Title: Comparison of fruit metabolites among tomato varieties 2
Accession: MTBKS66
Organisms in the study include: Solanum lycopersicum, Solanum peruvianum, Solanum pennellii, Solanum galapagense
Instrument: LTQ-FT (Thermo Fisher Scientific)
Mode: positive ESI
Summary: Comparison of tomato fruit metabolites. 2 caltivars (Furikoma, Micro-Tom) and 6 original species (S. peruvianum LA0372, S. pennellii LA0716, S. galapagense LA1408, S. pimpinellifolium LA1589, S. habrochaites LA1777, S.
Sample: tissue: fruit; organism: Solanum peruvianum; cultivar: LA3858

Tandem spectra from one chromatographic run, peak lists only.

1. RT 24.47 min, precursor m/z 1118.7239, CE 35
(389.382 0.41) / (458.396 0.75) / (576.303 0.37) / (631.313 1.00) / (756.702 0.45) / (863.786 0.38) / (879.009 0.54) / (1058.532 0.89) / (1100.987 0.47)

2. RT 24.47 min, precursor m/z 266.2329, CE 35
(166.120 0.17) / (167.076 0.06) / (174.111 0.05) / (195.239 0.05) / (202.001 0.51) / (203.217 0.04) / (223.056 0.07) / (238.036 1.00) / (249.199 0.13) / (258.240 0.06)

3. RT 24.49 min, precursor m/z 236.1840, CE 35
(86.090 1.00) / (87.113 0.64) / (151.164 0.01) / (166.116 0.13) / (221.199 0.01)

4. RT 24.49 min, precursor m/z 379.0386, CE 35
(309.968 0.31) / (310.932 1.00)

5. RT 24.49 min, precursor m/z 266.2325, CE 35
(166.085 0.07) / (174.084 0.09) / (195.075 0.07) / (201.930 0.58) / (221.996 0.06) / (237.954 1.00) / (248.282 0.18) / (249.054 0.76) / (257.040 0.13) / (257.788 0.12)

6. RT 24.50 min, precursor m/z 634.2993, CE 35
(308.197 0.03) / (357.225 0.02) / (366.197 0.02) / (367.296 0.05) / (384.336 0.02) / (451.232 0.04) / (469.237 0.20) / (487.264 1.00) / (598.233 0.15) / (616.138 0.05)

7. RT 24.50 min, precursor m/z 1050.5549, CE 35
(414.363 0.04) / (432.387 0.06) / (576.389 0.05) / (594.483 0.10) / (738.484 0.05) / (756.481 0.08) / (888.427 0.11) / (900.502 0.12) / (918.485 1.00) / (1032.486 0.38)

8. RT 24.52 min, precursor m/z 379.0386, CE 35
(309.996 0.28) / (310.960 1.00)

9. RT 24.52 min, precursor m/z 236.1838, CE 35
(86.110 1.00) / (87.119 0.54) / (151.129 0.01) / (166.166 0.14)

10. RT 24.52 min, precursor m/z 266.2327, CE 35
(165.995 0.11) / (174.061 0.05) / (195.143 0.02) / (202.013 0.53) / (203.132 0.03) / (223.052 0.05) / (224.127 0.03) / (237.952 1.00) / (249.263 0.21) / (258.262 0.05)

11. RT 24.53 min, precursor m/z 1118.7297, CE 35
(608.827 0.77) / (633.135 0.49) / (775.870 0.12) / (938.370 0.16) / (957.516 0.55) / (1059.921 0.43) / (1100.527 1.00)

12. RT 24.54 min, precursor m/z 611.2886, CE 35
(195.118 0.13) / (370.211 0.12) / (397.228 0.33) / (398.249 0.64) / (399.241 0.86) / (438.164 0.10) / (448.235 0.19) / (449.251 0.63) / (450.259 1.00) / (579.362 0.46)

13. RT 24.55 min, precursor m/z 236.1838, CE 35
(86.081 1.00) / (87.098 0.56) / (151.070 0.01) / (166.205 0.10)

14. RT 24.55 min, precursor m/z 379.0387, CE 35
(310.146 0.43) / (311.019 1.00)

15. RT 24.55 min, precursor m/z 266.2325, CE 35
(166.102 0.12) / (167.141 0.04) / (173.973 0.06) / (175.065 0.03) / (202.030 0.56) / (203.072 0.04) / (238.030 1.00) / (238.971 0.03) / (248.156 0.12) / (249.116 0.25)

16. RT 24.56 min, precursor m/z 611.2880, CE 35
(195.110 0.14) / (367.220 0.13) / (397.279 0.34) / (398.276 0.61) / (399.296 0.95) / (438.297 0.13) / (448.389 0.26) / (449.372 0.77) / (450.294 1.00) / (579.296 0.42)

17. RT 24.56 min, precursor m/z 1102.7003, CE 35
(485.130 0.13) / (486.103 0.15) / (647.248 0.17) / (648.246 0.38) / (665.247 0.58) / (666.281 1.00) / (892.715 0.11) / (989.331 0.10) / (1044.307 0.25) / (1084.566 0.45)

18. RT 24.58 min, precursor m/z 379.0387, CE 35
(310.003 0.29) / (311.000 1.00)

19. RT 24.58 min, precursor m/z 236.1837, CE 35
(86.088 1.00) / (87.095 0.59) / (151.121 0.02) / (166.093 0.14)

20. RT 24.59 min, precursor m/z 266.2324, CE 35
(166.149 0.09) / (167.082 0.04) / (174.031 0.03) / (194.950 0.04) / (202.053 0.47) / (223.108 0.03) / (237.977 1.00) / (248.163 0.04) / (249.144 0.06) / (258.225 0.09)

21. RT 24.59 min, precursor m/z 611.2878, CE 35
(195.081 0.12) / (370.205 0.10) / (397.276 0.39) / (398.248 0.57) / (399.251 0.91) / (438.174 0.11) / (448.287 0.16) / (449.252 0.62) / (450.257 1.00) / (579.242 0.50)

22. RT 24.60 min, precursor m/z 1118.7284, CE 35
(544.637 0.93) / (585.111 0.50) / (589.732 0.16) / (647.209 0.39) / (938.336 0.20) / (956.468 0.38) / (1042.613 1.00) / (1054.311 0.30) / (1055.204 0.85)

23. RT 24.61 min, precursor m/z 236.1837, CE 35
(86.085 1.00) / (87.102 0.57) / (166.100 0.13) / (227.840 0.01)

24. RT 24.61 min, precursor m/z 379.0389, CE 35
(309.999 0.31) / (311.009 1.00)

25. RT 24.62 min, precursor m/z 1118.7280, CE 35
(583.290 0.48) / (719.330 0.87) / (794.526 0.78) / (797.094 0.37) / (890.229 0.33) / (892.418 0.39) / (938.796 1.00) / (1058.750 0.37) / (1089.367 0.75) / (1099.949 0.52)

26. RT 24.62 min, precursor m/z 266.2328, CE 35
(138.128 0.06) / (166.040 0.09) / (167.089 0.06) / (173.979 0.09) / (202.018 0.41) / (235.145 0.02) / (238.019 1.00) / (248.264 0.08) / (249.182 0.19) / (251.175 0.02)

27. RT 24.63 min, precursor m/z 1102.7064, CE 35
(485.370 0.16) / (486.377 0.26) / (608.248 0.12) / (647.427 0.21) / (648.250 0.23) / (665.193 0.55) / (666.308 1.00) / (892.391 0.18) / (1044.350 0.33) / (1084.666 0.35)

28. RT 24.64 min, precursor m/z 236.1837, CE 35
(151.144 0.13) / (166.184 1.00) / (195.006 0.01) / (218.071 0.02) / (221.154 0.01) / (227.275 0.01)

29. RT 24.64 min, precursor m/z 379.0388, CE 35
(309.968 0.31) / (310.977 1.00)

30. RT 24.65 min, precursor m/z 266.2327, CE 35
(138.055 0.06) / (166.018 0.11) / (167.088 0.06) / (174.065 0.07) / (202.052 0.48) / (223.169 0.05) / (237.938 1.00) / (239.055 0.08) / (248.094 0.05) / (248.987 0.10)

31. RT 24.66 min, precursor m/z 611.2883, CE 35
(195.061 0.11) / (367.242 0.12) / (397.211 0.40) / (398.204 0.54) / (399.284 0.77) / (438.259 0.14) / (448.229 0.15) / (449.241 0.65) / (450.238 1.00) / (579.192 0.43)

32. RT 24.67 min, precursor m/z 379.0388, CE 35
(309.997 0.30) / (310.997 1.00)

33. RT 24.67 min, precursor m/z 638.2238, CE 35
(314.199 1.00) / (325.060 0.01) / (476.085 0.03)

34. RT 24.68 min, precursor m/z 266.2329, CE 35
(167.125 0.06) / (174.037 0.07) / (194.936 0.02) / (202.014 0.60) / (222.975 0.03) / (225.048 0.05) / (230.017 0.04) / (238.069 1.00) / (238.856 0.03) / (258.323 0.04)

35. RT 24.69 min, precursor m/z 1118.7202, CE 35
(666.353 0.22) / (702.529 0.17) / (726.476 0.19) / (789.565 1.00) / (800.334 0.59) / (809.714 0.58) / (924.449 0.13) / (956.324 0.13) / (1074.403 0.72) / (1100.014 0.25)

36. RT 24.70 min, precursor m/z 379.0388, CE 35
(310.006 0.30) / (310.984 1.00)

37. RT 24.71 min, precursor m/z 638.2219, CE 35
(314.147 1.00) / (324.804 0.01) / (476.067 0.03)

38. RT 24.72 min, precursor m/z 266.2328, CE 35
(138.096 0.05) / (166.111 0.09) / (167.011 0.04) / (173.993 0.05) / (201.982 0.38) / (225.125 0.02) / (238.039 1.00) / (248.235 0.04) / (249.203 0.14) / (258.308 0.11)

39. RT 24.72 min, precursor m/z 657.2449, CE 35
(194.980 0.03) / (328.147 0.03) / (353.963 0.02) / (436.225 0.02) / (466.048 0.04) / (481.018 0.04) / (482.291 0.04) / (495.314 0.02) / (621.184 0.31) / (639.016 1.00)

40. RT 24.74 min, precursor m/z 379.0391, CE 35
(310.130 0.41) / (311.020 1.00)

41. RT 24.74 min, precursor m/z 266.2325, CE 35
(166.101 0.08) / (173.949 0.04) / (202.027 0.47) / (222.168 0.04) / (222.932 0.03) / (235.222 0.03) / (237.924 1.00) / (243.210 0.04) / (249.090 0.35) / (258.179 0.03)

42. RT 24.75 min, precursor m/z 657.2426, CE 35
(195.081 0.03) / (328.174 0.06) / (354.158 0.03) / (466.273 0.04) / (481.281 0.16) / (482.177 0.06) / (504.082 0.05) / (507.320 0.03) / (621.017 0.24) / (638.986 1.00)

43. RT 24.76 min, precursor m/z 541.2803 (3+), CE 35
(491.310 0.10) / (497.898 0.03) / (509.717 0.09) / (525.579 0.07) / (582.603 0.02) / (626.307 0.02) / (679.716 0.03) / (680.419 0.02) / (736.485 1.00) / (737.484 0.03)

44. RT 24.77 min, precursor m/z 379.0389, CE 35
(309.990 0.29) / (310.936 1.00)

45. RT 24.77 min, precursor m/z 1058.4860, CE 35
(422.454 0.09) / (440.385 1.00) / (602.432 0.22) / (734.484 0.02) / (764.363 0.02) / (896.388 0.03) / (926.452 0.13)

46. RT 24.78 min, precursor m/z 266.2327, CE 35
(138.164 0.07) / (166.024 0.08) / (167.121 0.11) / (174.144 0.06) / (202.011 0.70) / (237.965 1.00) / (238.998 0.05) / (248.239 0.10) / (249.173 0.18) / (258.064 0.11)

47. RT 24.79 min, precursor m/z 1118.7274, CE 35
(398.752 1.00) / (552.428 0.35) / (597.396 0.12) / (662.454 0.17) / (955.870 0.30) / (956.838 0.54) / (972.218 0.47) / (985.934 0.18) / (989.718 0.56) / (1043.280 0.23)

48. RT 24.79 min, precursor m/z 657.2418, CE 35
(195.088 0.16) / (328.197 0.12) / (354.255 0.11) / (481.192 0.54) / (482.085 0.09) / (504.195 0.12) / (507.212 0.08) / (553.727 0.08) / (621.105 0.23) / (639.000 1.00)

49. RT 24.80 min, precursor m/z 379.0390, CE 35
(309.904 0.31) / (310.957 1.00)

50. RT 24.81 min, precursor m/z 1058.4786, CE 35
(422.307 0.05) / (440.387 1.00) / (602.377 0.18) / (734.448 0.01) / (764.381 0.03) / (893.552 0.02) / (896.622 0.02) / (926.366 0.12)

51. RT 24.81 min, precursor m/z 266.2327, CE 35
(166.082 0.13) / (167.063 0.06) / (173.995 0.12) / (202.041 0.47) / (202.906 0.05) / (237.943 1.00) / (239.041 0.05) / (248.287 0.11) / (249.047 0.56) / (257.730 0.20)

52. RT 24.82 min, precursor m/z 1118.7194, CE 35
(586.068 0.80) / (665.225 0.43) / (746.790 0.34) / (924.849 1.00) / (995.042 0.90) / (1058.608 0.49)

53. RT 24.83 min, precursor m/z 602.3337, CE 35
(173.102 0.02) / (255.231 0.17) / (260.309 0.02) / (284.223 0.04) / (422.342 0.17) / (440.286 1.00) / (441.307 0.26) / (473.326 0.09) / (527.271 0.02) / (584.367 0.05)

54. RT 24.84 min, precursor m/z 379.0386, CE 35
(310.075 0.40) / (310.960 1.00)

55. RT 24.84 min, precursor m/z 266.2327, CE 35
(166.109 0.17) / (174.049 0.06) / (194.965 0.04) / (202.071 0.58) / (222.144 0.09) / (237.983 1.00) / (239.126 0.05) / (248.299 0.13) / (249.121 0.52) / (258.234 0.08)

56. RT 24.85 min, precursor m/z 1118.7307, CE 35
(393.268 0.88) / (631.844 1.00) / (776.674 0.69) / (1076.035 0.60)

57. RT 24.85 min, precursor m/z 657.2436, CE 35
(310.151 0.08) / (328.264 0.21) / (354.135 0.11) / (463.287 0.07) / (481.163 0.84) / (482.244 0.07) / (504.149 0.08) / (507.159 0.24) / (621.212 0.16) / (639.059 1.00)

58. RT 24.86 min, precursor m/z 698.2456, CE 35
(207.132 0.11) / (330.107 1.00) / (382.269 0.05) / (429.863 0.05) / (536.172 0.13) / (574.076 0.14) / (576.530 0.11) / (599.313 0.06) / (600.556 0.07) / (680.146 0.15)

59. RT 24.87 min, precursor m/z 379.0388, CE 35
(310.074 0.38) / (310.972 1.00)

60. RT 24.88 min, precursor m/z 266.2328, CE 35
(166.005 0.10) / (167.155 0.07) / (174.040 0.05) / (201.994 0.53) / (202.926 0.03) / (237.958 1.00) / (238.959 0.02) / (249.087 0.05) / (251.130 0.06) / (257.813 0.10)

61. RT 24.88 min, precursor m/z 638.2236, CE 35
(300.223 1.00) / (314.226 0.44) / (321.119 0.02) / (339.016 0.09) / (476.160 0.04) / (576.588 0.02) / (577.375 0.05) / (588.949 0.02) / (602.395 0.04) / (620.205 0.03)

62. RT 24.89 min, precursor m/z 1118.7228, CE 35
(514.455 1.00) / (665.964 0.44) / (710.484 0.17) / (731.286 0.20) / (992.039 0.12) / (1074.262 0.27) / (1088.801 0.79) / (1100.395 0.52)

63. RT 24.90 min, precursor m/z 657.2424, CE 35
(328.090 0.16) / (354.155 0.12) / (463.342 0.11) / (466.117 0.14) / (481.222 1.00) / (482.034 0.15) / (495.284 0.16) / (507.018 0.21) / (621.192 0.17) / (639.079 0.66)

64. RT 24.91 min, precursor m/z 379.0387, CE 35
(310.014 0.29) / (311.058 1.00)

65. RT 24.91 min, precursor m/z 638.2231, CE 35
(300.167 1.00) / (314.229 0.59) / (330.369 0.04) / (338.828 0.10) / (476.254 0.04) / (493.788 0.02) / (544.032 0.02) / (577.444 0.03) / (578.337 0.03) / (620.532 0.02)

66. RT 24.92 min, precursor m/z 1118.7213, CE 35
(330.361 0.17) / (664.233 0.31) / (776.035 0.17) / (793.041 0.16) / (794.468 0.89) / (829.583 1.00) / (947.719 0.38) / (956.232 0.32) / (1005.018 0.28) / (1030.430 0.43)

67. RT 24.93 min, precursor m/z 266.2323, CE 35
(166.004 0.09) / (167.099 0.10) / (174.033 0.07) / (201.965 0.69) / (220.210 0.05) / (222.251 0.04) / (237.997 1.00) / (239.016 0.04) / (245.069 0.04) / (258.010 0.09)

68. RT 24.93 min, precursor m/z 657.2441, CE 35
(302.156 0.15) / (328.217 0.27) / (396.243 0.12) / (466.242 0.21) / (481.311 0.92) / (503.837 0.34) / (507.233 0.17) / (555.273 0.15) / (620.896 0.43) / (639.023 1.00)

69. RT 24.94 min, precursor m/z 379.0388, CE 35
(309.999 0.32) / (311.017 1.00)

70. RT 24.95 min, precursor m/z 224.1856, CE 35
(183.082 0.10) / (193.035 0.01) / (206.122 0.03) / (207.118 1.00) / (208.076 0.07)

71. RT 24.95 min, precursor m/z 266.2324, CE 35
(119.048 0.03) / (166.083 0.10) / (166.992 0.04) / (174.060 0.04) / (202.009 0.54) / (203.091 0.02) / (238.039 1.00) / (239.122 0.03) / (249.202 0.02) / (258.140 0.07)

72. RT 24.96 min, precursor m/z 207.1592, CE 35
(89.054 0.22) / (107.084 0.01) / (119.072 0.01) / (133.166 0.50) / (145.121 0.31) / (151.074 1.00) / (189.077 0.01) / (190.121 0.01)

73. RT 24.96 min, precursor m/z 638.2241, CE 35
(300.128 1.00) / (314.170 0.74) / (330.185 0.16) / (339.232 0.04) / (381.987 0.03) / (476.373 0.05) / (477.452 0.02) / (513.936 0.04) / (577.364 0.07) / (620.080 0.12)

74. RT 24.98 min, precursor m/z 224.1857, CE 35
(153.196 0.01) / (159.120 0.01) / (161.099 0.04) / (168.179 0.04) / (182.938 0.02) / (189.993 0.02) / (197.118 0.02) / (207.085 1.00) / (207.929 0.08)

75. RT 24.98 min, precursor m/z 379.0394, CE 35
(310.014 0.31) / (310.980 1.00)

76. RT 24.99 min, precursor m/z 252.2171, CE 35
(207.104 1.00) / (234.176 0.01) / (235.174 0.01)

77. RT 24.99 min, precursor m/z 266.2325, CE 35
(138.107 0.03) / (166.099 0.10) / (167.072 0.03) / (174.003 0.03) / (202.005 0.53) / (203.048 0.03) / (238.009 1.00) / (239.051 0.04) / (249.068 0.11) / (258.317 0.07)

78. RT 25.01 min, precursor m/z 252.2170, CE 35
(207.129 1.00)

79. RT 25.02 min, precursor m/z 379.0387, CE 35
(310.067 0.39) / (310.948 1.00)

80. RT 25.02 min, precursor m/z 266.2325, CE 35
(166.120 0.10) / (167.022 0.05) / (173.914 0.07) / (195.141 0.05) / (202.095 0.57) / (237.989 1.00) / (239.045 0.08) / (248.089 0.09) / (249.133 0.07) / (257.933 0.12)

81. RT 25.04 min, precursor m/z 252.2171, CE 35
(207.077 1.00)

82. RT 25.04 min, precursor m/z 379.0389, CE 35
(309.980 0.32) / (310.981 1.00)

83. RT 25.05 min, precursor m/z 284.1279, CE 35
(147.064 1.00)

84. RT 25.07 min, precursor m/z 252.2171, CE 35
(207.157 1.00)

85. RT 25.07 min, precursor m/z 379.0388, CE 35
(310.013 0.30) / (310.998 1.00)

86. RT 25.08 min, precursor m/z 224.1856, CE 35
(154.017 0.02) / (161.024 0.04) / (182.966 0.10) / (189.016 0.01) / (190.216 0.03) / (196.129 0.02) / (196.997 0.03) / (198.834 0.03) / (207.075 1.00) / (208.261 0.05)

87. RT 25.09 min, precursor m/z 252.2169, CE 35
(207.087 1.00) / (235.207 0.02)

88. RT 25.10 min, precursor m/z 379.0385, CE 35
(309.983 0.30) / (310.981 1.00)

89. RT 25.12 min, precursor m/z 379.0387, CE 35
(309.929 0.27) / (310.945 1.00)

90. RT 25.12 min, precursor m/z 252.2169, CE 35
(151.153 0.04) / (207.203 1.00) / (234.110 0.02) / (235.087 0.01)

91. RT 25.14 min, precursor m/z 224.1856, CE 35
(160.986 0.01) / (182.053 0.01) / (182.992 0.02) / (193.159 0.01) / (196.935 0.04) / (207.058 1.00) / (208.189 0.03)

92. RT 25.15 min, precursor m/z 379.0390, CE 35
(309.984 0.30) / (310.987 1.00)

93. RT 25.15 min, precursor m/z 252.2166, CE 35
(151.120 0.01) / (207.184 1.00) / (210.945 0.01) / (234.251 0.03) / (235.082 0.02)

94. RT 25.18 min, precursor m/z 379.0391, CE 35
(309.902 0.31) / (310.921 1.00)

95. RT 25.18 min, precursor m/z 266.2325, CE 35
(166.150 0.07) / (167.176 0.07) / (174.162 0.05) / (181.048 0.05) / (202.089 0.59) / (223.068 0.03) / (225.224 0.04) / (238.027 1.00) / (249.204 0.31) / (257.901 0.15)

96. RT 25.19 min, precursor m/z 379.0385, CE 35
(309.964 0.33) / (310.982 1.00)

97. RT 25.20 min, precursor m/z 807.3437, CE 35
(337.107 0.06) / (595.316 0.06) / (613.188 0.86) / (645.167 1.00) / (684.423 0.06) / (731.420 0.05) / (739.037 0.07) / (757.162 0.23) / (775.189 0.86) / (789.100 0.19)

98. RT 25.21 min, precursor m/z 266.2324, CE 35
(166.057 0.14) / (166.965 0.05) / (174.107 0.06) / (201.996 0.58) / (203.078 0.05) / (223.110 0.05) / (237.955 1.00) / (248.082 0.03) / (249.144 0.18) / (258.040 0.10)

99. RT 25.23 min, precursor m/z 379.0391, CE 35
(310.053 0.40) / (310.960 1.00)

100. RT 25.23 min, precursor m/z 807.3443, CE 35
(595.040 0.18) / (613.117 1.00) / (645.081 0.73) / (652.215 0.10) / (684.012 0.12) / (731.442 0.08) / (749.202 0.08) / (757.239 0.32) / (775.245 0.93) / (789.322 0.24)
